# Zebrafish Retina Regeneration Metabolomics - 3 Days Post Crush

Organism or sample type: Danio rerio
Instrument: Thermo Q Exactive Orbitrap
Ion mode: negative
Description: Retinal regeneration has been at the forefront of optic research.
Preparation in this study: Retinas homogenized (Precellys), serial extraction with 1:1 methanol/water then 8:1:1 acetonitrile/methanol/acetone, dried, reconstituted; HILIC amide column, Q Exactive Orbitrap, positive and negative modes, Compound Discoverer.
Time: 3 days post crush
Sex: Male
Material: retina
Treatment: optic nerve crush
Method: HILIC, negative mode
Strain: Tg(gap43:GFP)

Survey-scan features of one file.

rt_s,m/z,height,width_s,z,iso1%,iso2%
118,321.113,4.2e5,18,-,-,-
118,136.037,3.3e5,9,-,-,-
118,185.003,3.1e5,57,-,-,-
118,323.110,1.7e5,14,-,-,-
118,135.970,1.6e5,51,-,-,-
118,186.012,1.5e5,31,-,-,-
118,234.907,1.5e5,47,-,-,-
118,265.148,1.1e5,49,-,-,-
118,242.176,1.0e5,17,-,-,-
119,158.950,1.7e5,10,-,-,-
119,304.032,1.2e5,27,-,-,-
119,422.184,1.0e5,12,-,-,-
121,216.854,1.3e6,32,-,-,-
121,129.018,1.3e6,20,-,-,-
121,285.136,1.0e6,36,1,17,-
121,129.055,9.7e5,51,-,-,-
121,345.157,3.3e5,35,-,-,-
121,80.915,3.1e5,10,-,-,-
121,289.993,2.2e5,60,-,-,-
121,373.078,1.6e5,19,-,-,-
121,193.036,1.5e5,26,-,-,-
121,184.038,1.2e5,21,-,-,-
121,325.185,1.2e5,50,-,-,-
122,143.107,1.7e6,31,-,-,-
123,148.061,4.0e5,23,-,-,-
123,199.025,1.2e5,42,-,-,-
125,130.956,3.0e5,57,-,-,-
125,268.931,1.1e5,40,-,-,-
126,138.875,2.7e5,15,-,-,-
126,263.950,1.8e5,51,-,-,-
126,220.084,1.3e5,23,-,-,-
127,132.953,1.3e5,53,-,-,-
128,311.169,1.1e5,51,-,-,-
129,229.145,1.6e6,30,-,-,-
129,151.039,1.3e6,36,1,10,-
129,189.004,1.0e6,20,-,-,-
129,182.988,9.3e5,43,-,-,-
129,132.923,8.8e5,15,-,-,-
129,245.103,1.4e5,40,-,-,-
129,214.992,1.1e5,12,-,-,-
